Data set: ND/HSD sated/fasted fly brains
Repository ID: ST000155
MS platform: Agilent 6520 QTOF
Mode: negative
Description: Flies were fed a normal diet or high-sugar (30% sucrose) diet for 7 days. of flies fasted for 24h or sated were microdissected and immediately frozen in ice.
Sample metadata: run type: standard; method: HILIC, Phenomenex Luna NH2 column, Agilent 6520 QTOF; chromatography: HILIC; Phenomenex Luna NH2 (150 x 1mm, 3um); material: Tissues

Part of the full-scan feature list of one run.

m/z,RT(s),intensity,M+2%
339.898,1989,6.1e2,-
958.967,1991,7.6e2,-
1031.981,1991,7.2e2,-
174.056,1991,6.1e2,-
209.936,1991,5.2e2,-
165.021,1992,6.2e2,-
135.971,1992,5.2e2,-
580.812,1993,6.4e2,-
1030.017,1993,6.3e2,-
356.997,1994,1.1e3,-
247.053,1994,8.2e2,-
520.846,1995,6.0e2,-
413.864,1996,8.1e2,-
358.880,1997,9.8e2,-
259.921,1997,9.0e2,-
265.147,1997,8.9e2,-
430.835,1997,7.9e2,-
260.921,1997,7.1e2,-
442.867,1997,5.5e2,-
247.048,1998,1.0e3,-
533.812,1998,9.0e2,-
983.997,1999,1.0e3,-
196.904,1999,7.0e2,-
274.881,2000,1.1e3,-
152.931,2000,9.1e2,-
293.174,2001,5.9e2,-
314.898,2002,8.1e2,-
254.905,2002,6.4e2,-
165.019,2002,5.7e2,-
199.170,2003,8.1e2,-
477.838,2003,6.8e2,-
490.796,2003,5.6e2,-
366.889,2003,5.3e2,-
440.872,2004,1.3e3,-
577.819,2004,8.0e2,-
311.906,2005,7.2e2,-
435.082,2005,7.0e2,-
612.787,2006,5.8e2,-
318.887,2007,1.2e3,-
499.840,2007,5.6e2,-
439.875,2008,6.6e2,-
458.833,2010,7.5e2,-
161.026,2010,6.2e2,-
196.907,2010,6.0e2,-
195.037,2010,5.4e2,-
260.919,2011,7.1e2,-
138.937,2011,6.3e2,-
356.994,2012,1.2e3,-
416.871,2013,7.6e2,-
120.038,2014,9.5e2,-
209.067,2014,8.4e2,-
265.146,2014,8.3e2,-
134.972,2014,7.3e2,-
209.932,2014,6.8e2,-
312.984,2014,5.4e2,-
137.934,2015,5.4e2,-
257.927,2016,1.1e3,-
247.048,2016,9.7e2,-
330.916,2016,7.0e2,-
354.855,2016,6.4e2,-
638.784,2016,6.1e2,-
285.047,2017,1.3e3,-
314.903,2018,5.9e2,-
272.880,2019,6.5e2,-
358.881,2020,9.5e2,-
233.043,2021,9.3e2,-
198.953,2022,5.9e2,-
490.804,2022,5.6e2,-
209.070,2023,6.3e2,-
415.876,2024,6.9e2,-
727.992,2024,6.0e2,-
214.913,2025,1.2e3,-
254.907,2025,6.1e2,-
199.170,2027,6.9e2,-
138.939,2027,6.9e2,-
227.201,2028,6.6e2,-
1042.042,2028,5.9e2,-
1031.978,2028,5.8e2,-
435.082,2029,1.2e3,-
417.074,2029,6.9e2,-
388.815,2029,5.8e2,-
435.087,2030,1.1e3,-
205.159,2030,5.9e2,-
177.040,2031,1.2e3,-
59.015,2031,1.1e3,-
165.020,2032,6.7e2,-
958.973,2033,9.1e2,-
235.181,2033,8.4e2,-
579.809,2034,6.8e2,-
247.049,2035,1.1e3,-
1015.983,2035,1.1e3,-
235.181,2035,1.0e3,-
374.857,2035,7.8e2,-
227.200,2035,7.4e2,-
196.903,2035,6.1e2,-
413.873,2035,6.1e2,-
441.872,2035,5.4e2,-
261.059,2036,6.1e2,-
150.935,2037,1.2e3,-
120.039,2037,9.3e2,-
314.903,2037,7.4e2,-
174.057,2037,6.1e2,-
500.839,2038,9.2e2,-
141.016,2039,6.6e2,-
254.901,2039,5.3e2,-
325.022,2039,5.3e2,-
294.889,2040,7.7e2,-
209.935,2043,5.5e2,-
967.995,2044,1.1e3,-
430.834,2044,7.1e2,-
579.815,2044,5.4e2,-
435.085,2045,9.5e2,-
287.908,2045,6.7e2,-
177.044,2046,8.9e2,-
152.935,2046,6.3e2,-
192.070,2046,5.3e2,-
285.043,2047,1.1e3,-
152.931,2047,8.3e2,-
519.847,2047,5.7e2,-
121.031,2048,9.5e2,-
94.980,2048,7.7e2,-
209.070,2048,7.4e2,-
195.029,2048,5.4e2,-
193.055,2049,1.1e3,-
253.020,2049,9.9e2,-
260.919,2049,6.7e2,-
212.914,2050,9.1e2,-
135.970,2050,6.1e2,-
1030.010,2051,9.5e2,-
416.873,2051,7.1e2,-
358.877,2051,7.1e2,-
312.985,2051,5.8e2,-
247.051,2052,9.6e2,-
413.823,2052,5.9e2,-
577.822,2053,6.7e2,-
186.973,2054,1.2e3,-
440.869,2054,1.1e3,-
227.199,2054,5.4e2,-
138.938,2055,7.7e2,-
137.937,2055,7.4e2,-
209.066,2055,6.6e2,-
354.850,2056,7.7e2,-
287.912,2056,6.2e2,-
430.834,2056,5.6e2,-
380.905,2057,7.5e2,-
314.900,2057,6.9e2,-
455.831,2057,6.6e2,-
233.047,2058,1.1e3,-
177.040,2058,9.8e2,-
314.907,2059,7.3e2,-
364.889,2061,8.3e2,-
311.904,2061,7.3e2,-
209.935,2061,5.9e2,-
413.875,2061,5.5e2,-
120.037,2062,9.4e2,-
209.068,2062,6.7e2,-
330.914,2062,6.5e2,-
272.880,2062,5.7e2,-
205.159,2063,6.5e2,-
417.077,2064,6.4e2,-
374.849,2065,6.2e2,-
260.919,2065,5.3e2,-
435.087,2066,7.7e2,-
120.040,2067,7.6e2,-
199.169,2068,7.5e2,-
691.976,2069,1.1e3,-
265.151,2071,8.2e2,-
458.833,2071,6.7e2,-
605.997,2072,5.4e2,-
519.847,2073,6.3e2,-
399.863,2073,5.8e2,-
430.829,2073,5.3e2,-
150.935,2074,9.5e2,-
594.771,2074,5.8e2,-
457.831,2076,1.1e3,-
205.159,2076,7.7e2,-
287.911,2076,6.4e2,-
458.826,2076,5.3e2,-
138.941,2077,7.5e2,-
193.054,2078,1.0e3,-
356.993,2078,7.0e2,-
254.906,2079,8.1e2,-
247.051,2080,9.5e2,-
150.938,2080,7.6e2,-
135.972,2080,6.5e2,-
314.904,2080,5.8e2,-
415.873,2081,6.2e2,-
138.937,2082,5.5e2,-
247.047,2084,1.0e3,-
1031.981,2085,7.5e2,-
535.806,2086,9.0e2,-
138.942,2086,5.6e2,-
455.832,2086,5.6e2,-
983.999,2087,9.4e2,-
214.915,2087,9.4e2,-
265.150,2087,8.6e2,-
199.170,2088,7.9e2,-
358.879,2088,7.7e2,-
417.074,2088,5.7e2,-
174.061,2088,5.6e2,-
